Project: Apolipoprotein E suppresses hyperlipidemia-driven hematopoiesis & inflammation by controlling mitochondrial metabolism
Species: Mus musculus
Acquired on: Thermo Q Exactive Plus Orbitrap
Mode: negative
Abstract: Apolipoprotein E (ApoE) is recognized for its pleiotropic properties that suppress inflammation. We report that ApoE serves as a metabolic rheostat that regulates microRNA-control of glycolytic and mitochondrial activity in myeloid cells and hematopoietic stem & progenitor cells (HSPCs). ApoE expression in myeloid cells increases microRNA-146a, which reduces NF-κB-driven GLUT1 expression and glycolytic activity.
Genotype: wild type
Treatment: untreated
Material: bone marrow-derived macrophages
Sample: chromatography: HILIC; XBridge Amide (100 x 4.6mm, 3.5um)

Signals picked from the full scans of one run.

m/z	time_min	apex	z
253.1120	3.76	2.9e5	-
159.0302	3.76	2.9e5	-
131.0352	3.76	2.5e5	-
361.1432	3.76	2.1e5	-
257.1036	3.79	5.9e5	-
449.1516	3.79	4.5e5	-
790.5687	3.79	3.6e5	1
251.1657	3.79	3.3e5	-
157.1291	3.79	2.7e5	-
235.0977	3.79	1.6e5	-
325.1433	3.79	1.4e5	-
263.1423	3.79	1.1e5	-
221.8009	3.82	1.1e6	-
127.0767	3.82	9.8e5	-
191.1081	3.82	8.1e5	-
163.0534	3.82	5.0e5	-
239.1656	3.82	4.4e5	-
169.1237	3.82	4.1e5	-
515.2090	3.82	2.8e5	-
297.2077	3.82	2.6e5	-
99.0816	3.82	2.5e5	-
355.1759	3.82	2.2e5	-
279.1737	3.82	1.5e5	-
263.1504	3.82	1.4e5	-
267.0911	3.85	8.7e5	-
277.0075	3.85	5.6e5	-
313.2389	3.85	4.2e5	-
285.1712	3.85	3.6e5	-
137.0359	3.85	2.9e5	-
329.1979	3.85	2.6e5	-
291.1244	3.85	2.3e5	-
230.1190	3.85	2.3e5	-
325.2025	3.85	2.0e5	-
335.2236	3.85	1.3e5	-
155.0717	3.87	1.1e6	-
174.0233	3.87	9.9e5	-
265.1483	3.87	8.8e5	-
199.0617	3.87	7.2e5	-
351.1856	3.87	5.2e5	-
171.0667	3.87	3.7e5	-
193.0181	3.87	3.5e5	-
309.1380	3.87	3.5e5	-
287.1142	3.87	2.8e5	-
293.1401	3.87	2.4e5	-
258.1432	3.87	2.2e5	-
297.1350	3.87	2.1e5	-
311.1866	3.87	1.8e5	-
259.0829	3.87	1.5e5	-
281.1398	3.87	1.5e5	-
307.1558	3.87	1.4e5	-
183.0667	3.87	1.4e5	-
223.1118	3.87	1.4e5	-
209.0954	3.90	1.1e6	-
287.1504	3.90	1.1e6	-
231.1242	3.90	1.1e6	-
227.0929	3.90	1.1e6	-
271.1555	3.90	1.0e6	1
213.0773	3.90	1.0e6	-
289.1299	3.90	1.0e6	-
271.1919	3.90	1.0e6	-
531.2735	3.90	9.7e5	-
365.1188	3.90	9.4e5	-
273.2074	3.90	9.2e5	-
885.5582	3.90	9.2e5	1
289.1662	3.90	8.9e5	1
143.0717	3.90	8.8e5	-
554.3489	3.90	8.2e5	-
261.1347	3.90	8.2e5	-
217.1085	3.90	8.0e5	-
259.1191	3.90	8.0e5	-
305.1612	3.90	7.5e5	-
287.1869	3.90	7.4e5	-
269.1762	3.90	7.1e5	-
275.1504	3.90	7.0e5	-
211.1343	3.90	6.9e5	-
436.2846	3.90	6.9e5	-
175.0979	3.90	6.8e5	-
582.3801	3.90	6.6e5	-
231.0877	3.90	6.3e5	-
480.3106	3.90	5.9e5	-
528.2739	3.90	5.8e5	-
225.1500	3.90	5.8e5	-
401.0884	3.90	5.5e5	-
299.1869	3.90	5.4e5	-
317.1977	3.90	5.4e5	-
285.1349	3.90	5.3e5	-
323.1541	3.90	5.2e5	-
156.9969	3.90	5.1e5	-
251.1332	3.90	5.0e5	-
225.1138	3.90	5.0e5	-
883.5423	3.90	4.8e5	-
331.1770	3.90	4.6e5	-
313.1663	3.90	4.5e5	-
810.5356	3.90	4.5e5	-
267.1241	3.90	4.5e5	-
271.1191	3.90	4.4e5	-
129.0197	3.90	4.3e5	-
283.1558	3.90	4.2e5	-
299.1506	3.90	4.2e5	-
303.1819	3.90	4.1e5	-
526.2946	3.90	4.1e5	-
205.0874	3.90	4.0e5	-
315.1264	3.90	3.9e5	-
303.1456	3.90	3.9e5	-
155.1081	3.90	3.8e5	-
275.1139	3.90	3.7e5	-
834.5349	3.90	3.6e5	-
247.1191	3.90	3.5e5	-
301.1662	3.90	3.5e5	-
317.1614	3.90	3.3e5	-
315.1819	3.90	3.3e5	-
125.0974	3.90	3.1e5	-
343.2135	3.90	3.0e5	-
207.0705	3.90	2.9e5	-
329.1616	3.90	2.9e5	-
315.1456	3.90	2.9e5	-
383.2087	3.90	2.8e5	-
602.3480	3.90	2.8e5	-
315.2548	3.90	2.7e5	-
183.1030	3.90	2.7e5	-
337.1693	3.90	2.7e5	-
375.2038	3.90	2.6e5	-
251.1425	3.90	2.6e5	-
219.1242	3.90	2.6e5	-
113.0610	3.90	2.5e5	-
291.1453	3.90	2.5e5	-
289.2026	3.90	2.3e5	-
343.1777	3.90	2.3e5	-
295.1223	3.90	2.1e5	-
275.1867	3.90	2.1e5	-
233.1034	3.90	2.1e5	-
165.0231	3.90	2.0e5	-
373.2244	3.90	2.0e5	-
223.1344	3.90	2.0e5	-
359.2086	3.90	2.0e5	-
357.2295	3.90	2.0e5	-
303.2186	3.90	1.9e5	-
139.0768	3.90	1.7e5	-
319.1769	3.90	1.7e5	-
265.1578	3.90	1.7e5	-
117.0559	3.90	1.6e5	-
357.1929	3.90	1.5e5	-
261.0984	3.90	1.5e5	-
361.2242	3.90	1.4e5	-
191.0717	3.90	1.3e5	-
229.1085	3.93	1.0e6	-
203.1294	3.93	1.0e6	-
241.1087	3.93	1.0e6	-
155.0354	3.93	6.7e5	-
197.1188	3.93	6.6e5	-
524.2999	3.93	6.4e5	-
197.0823	3.93	5.8e5	-
179.0718	3.93	5.5e5	-
247.1556	3.93	4.4e5	-
182.0463	3.93	4.4e5	-
127.1131	3.93	4.1e5	-
451.3075	3.93	4.1e5	-
307.1128	3.93	3.9e5	-
203.0930	3.93	3.7e5	-
261.1710	3.93	3.6e5	-
187.0616	3.93	3.5e5	-
149.0611	3.93	3.4e5	-
149.0247	3.93	3.1e5	-
243.0879	3.93	3.1e5	-
161.0822	3.93	3.0e5	-
289.1021	3.93	3.0e5	-
153.0925	3.93	2.9e5	-
301.1300	3.93	2.9e5	-
167.1081	3.93	2.8e5	-
365.1652	3.93	2.8e5	-
101.0609	3.93	2.7e5	-
131.0717	3.93	2.6e5	-
203.0564	3.93	2.6e5	-
141.0924	3.93	2.3e5	-
233.1399	3.93	2.2e5	-
305.1169	3.93	2.0e5	-
168.1035	3.93	1.9e5	-
345.1928	3.93	1.8e5	-
269.1058	3.93	1.8e5	-
219.0878	3.93	1.6e5	-
387.2400	3.93	1.6e5	-
277.1300	3.93	1.6e5	-
255.0878	3.93	1.5e5	-
297.1015	3.93	1.5e5	-
313.1298	3.93	1.4e5	-
299.1143	3.93	1.4e5	-
127.0403	3.93	1.1e5	-
126.9362	3.96	5.2e5	-
217.0722	3.96	3.8e5	-
128.9333	3.96	3.5e5	-
200.0934	3.96	3.0e5	-
173.0459	3.96	2.7e5	-
398.1053	3.96	2.5e5	-
295.0861	3.96	1.3e5	-
208.9351	3.99	8.7e5	-
189.0772	3.99	2.9e5	-
135.9713	3.99	2.0e5	-
128.9422	3.99	1.8e5	-
335.1721	3.99	1.3e5	-
236.9716	3.99	8.8e4	-
169.9291	4.01	1.0e6	-
235.9539	4.01	3.9e5	-
302.0556	4.01	2.7e5	-
332.1360	4.01	2.1e5	-
121.9442	4.01	1.3e5	-
306.1203	4.01	1.3e5	-
112.9858	4.01	1.1e5	-
216.8808	4.04	6.9e5	-
218.8767	4.04	4.4e5	-
182.9304	4.04	4.3e5	-
357.1567	4.04	3.5e5	-
169.8342	4.04	2.7e5	-
316.1409	4.04	2.1e5	-
234.9762	4.04	2.1e5	-
268.0498	4.04	1.2e5	-
197.8084	4.07	5.3e5	-
195.8112	4.07	3.6e5	-
160.9118	4.07	2.7e5	-
180.0381	4.07	6.9e4	-
191.0566	4.07	6.1e4	-
223.7985	4.10	5.3e5	-
158.9119	4.10	2.3e5	-
167.8779	4.10	2.0e5	-
145.0509	4.10	1.9e5	-
169.8776	4.10	1.0e5	-
141.0229	4.10	9.7e4	-
217.8786	4.13	5.2e5	-
206.9750	4.13	2.6e5	-
219.8754	4.13	1.7e5	-
221.8011	4.16	3.9e5	-
225.7961	4.16	2.9e5	-
196.9109	4.16	2.4e5	-
243.5013	4.16	1.8e5	-
121.0393	4.16	1.1e5	-
66.0179	4.16	1.0e5	-
146.9087	4.16	1.0e5	-
247.8994	4.18	5.6e5	-
209.8351	4.18	4.3e5	-
212.9440	4.18	3.2e5	-
91.0304	4.18	3.2e5	-
219.9777	4.18	2.6e5	-
158.0907	4.18	2.2e5	-
60.9763	4.18	1.6e5	-
112.9226	4.18	1.3e5	-
117.0753	4.18	1.3e5	-
253.2180	4.18	9.3e4	-
138.8904	4.18	8.2e4	-
209.9404	4.21	9.7e5	-
249.8923	4.21	8.8e5	-
131.0909	4.21	2.7e5	-
211.3720	4.21	1.5e5	-
396.0880	4.21	1.5e5	-
129.0390	4.21	1.4e5	-
222.9524	4.21	1.4e5	-
60.0197	4.21	8.8e4	-
210.0621	4.24	4.5e5	-
243.9098	4.24	4.2e5	-
209.8650	4.24	3.6e5	-
209.9841	4.24	2.7e5	-
204.0003	4.24	2.2e5	-
243.9164	4.24	2.1e5	-
241.8996	4.24	2.0e5	-
247.9179	4.24	1.7e5	-
244.0022	4.24	1.7e5	-
244.0405	4.24	1.6e5	-
222.8743	4.24	1.5e5	-
147.9468	4.24	1.4e5	-
550.7724	4.24	1.4e5	-
245.9086	4.24	1.3e5	-
243.7951	4.24	1.3e5	-
147.9634	4.24	1.3e5	-
106.9185	4.24	1.2e5	-
227.7941	4.24	1.1e5	-
209.3236	4.24	1.1e5	-
62.0214	4.24	9.7e4	-
61.2257	4.24	7.1e4	-
61.4751	4.24	6.6e4	-
210.2658	4.27	5.8e5	-
209.9360	4.27	5.1e5	-
209.8381	4.27	3.4e5	-
243.7600	4.27	1.2e5	-
446.1910	4.27	1.1e5	-
110.9758	4.27	5.8e4	-
243.9127	4.30	5.2e5	-
250.8922	4.30	3.6e5	-
148.9705	4.30	2.6e5	-
161.8849	4.30	1.5e5	-
150.9213	4.30	1.4e5	-
210.5771	4.30	1.1e5	-
228.1605	4.30	1.1e5	-
164.0720	4.30	9.2e4	-
248.8941	4.32	8.8e5	-
209.9629	4.32	6.1e5	-
213.9513	4.32	5.7e5	-
62.0014	4.32	5.2e5	-
210.0313	4.32	4.6e5	-
212.8350	4.32	3.8e5	-
332.8959	4.32	2.2e5	-
62.0889	4.32	1.7e5	-
182.0463	4.32	8.7e4	-
109.0409	4.32	8.4e4	-
163.9516	4.32	6.3e4	-
159.9195	4.35	4.2e5	-
209.6360	4.35	3.1e5	-
163.9559	4.35	2.0e5	-
114.0198	4.35	1.2e5	-
635.7528	4.35	7.6e4	-
95.0252	4.35	7.4e4	-
349.0382	4.35	7.4e4	-
202.1172	4.35	7.1e4	-
62.0391	4.38	1.1e6	-
210.2672	4.38	7.0e5	-
115.9209	4.38	6.4e5	-
61.9749	4.38	6.0e5	-
61.9700	4.38	5.5e5	-
209.6312	4.38	5.1e5	3
61.9940	4.38	2.3e5	-
244.2963	4.38	2.1e5	-
263.8918	4.38	1.8e5	-
534.7985	4.38	1.7e5	-
152.9116	4.38	1.6e5	-
202.0805	4.38	1.2e5	-
297.2791	4.38	1.1e5	-
188.9043	4.38	1.1e5	-
241.2173	4.38	1.1e5	-
298.0605	4.38	9.5e4	-
152.9195	4.38	8.9e4	-
226.8698	4.38	6.5e4	-
162.9141	4.41	9.7e5	-
199.9021	4.41	8.1e5	-
61.9372	4.41	7.9e5	-
242.9205	4.41	5.6e5	-
61.9859	4.41	4.4e5	-
209.8688	4.41	3.9e5	-
207.0667	4.41	3.0e5	-
61.9937	4.41	2.1e5	-
251.8902	4.41	1.6e5	-
203.8695	4.41	1.3e5	-
246.2970	4.41	8.6e4	-
62.9854	4.44	5.5e5	-
198.9144	4.44	5.3e5	-
61.9380	4.44	5.2e5	-
159.8871	4.44	2.8e5	-
364.8438	4.44	2.2e5	-
216.8306	4.44	2.1e5	-
61.8880	4.44	1.6e5	-
62.2162	4.44	1.6e5	-
211.3728	4.44	1.6e5	-
208.5411	4.44	1.5e5	-
61.7616	4.44	1.4e5	-
283.1194	4.44	9.2e4	-
205.8673	4.44	7.3e4	-
214.8332	4.47	4.7e5	-
449.8214	4.47	2.4e5	-
231.9438	4.47	2.4e5	-
433.8478	4.47	2.2e5	-
130.9924	4.47	1.5e5	-
197.1552	4.47	1.3e5	-
146.9723	4.47	9.0e4	-
316.9219	4.47	5.5e4	-
225.9996	4.49	9.4e5	1
181.0147	4.49	7.7e5	-
61.9826	4.49	2.7e5	-
210.0647	4.49	2.0e5	-
186.9062	4.49	1.6e5	-
465.7953	4.49	1.5e5	-
61.9952	4.49	1.1e5	-
116.9204	4.49	1.1e5	-
138.0199	4.49	8.7e4	-
245.9037	4.52	4.5e5	-
209.9412	4.55	4.8e5	-
164.9382	4.55	2.8e5	-
250.0572	4.55	2.7e5	-
348.8700	4.55	2.6e5	-
200.9100	4.55	2.0e5	-
223.0253	4.55	1.9e5	-
224.8717	4.55	1.3e5	-
102.0561	4.55	8.0e4	-
62.0018	4.58	4.3e5	-
61.9907	4.58	4.1e5	-
417.8737	4.58	1.2e5	-
446.1912	4.58	7.7e4	-
61.9911	4.61	2.0e5	-
130.0592	4.61	6.6e4	-
116.9210	4.61	6.2e4	-
243.9164	4.64	1.2e5	-
635.7536	4.64	1.1e5	-
116.0800	4.64	9.4e4	-
169.8777	4.64	8.9e4	-
189.0408	4.64	8.6e4	-
130.0956	4.64	6.0e4	-
125.9003	4.66	7.7e5	-
61.9753	4.66	4.9e5	-
219.0069	4.66	4.5e5	-
163.9123	4.66	2.4e5	-
175.0616	4.66	2.3e5	-
221.0042	4.66	1.5e5	-
110.0249	4.66	5.8e4	-
233.1031	4.66	5.0e4	-
68.0143	4.69	1.7e5	-
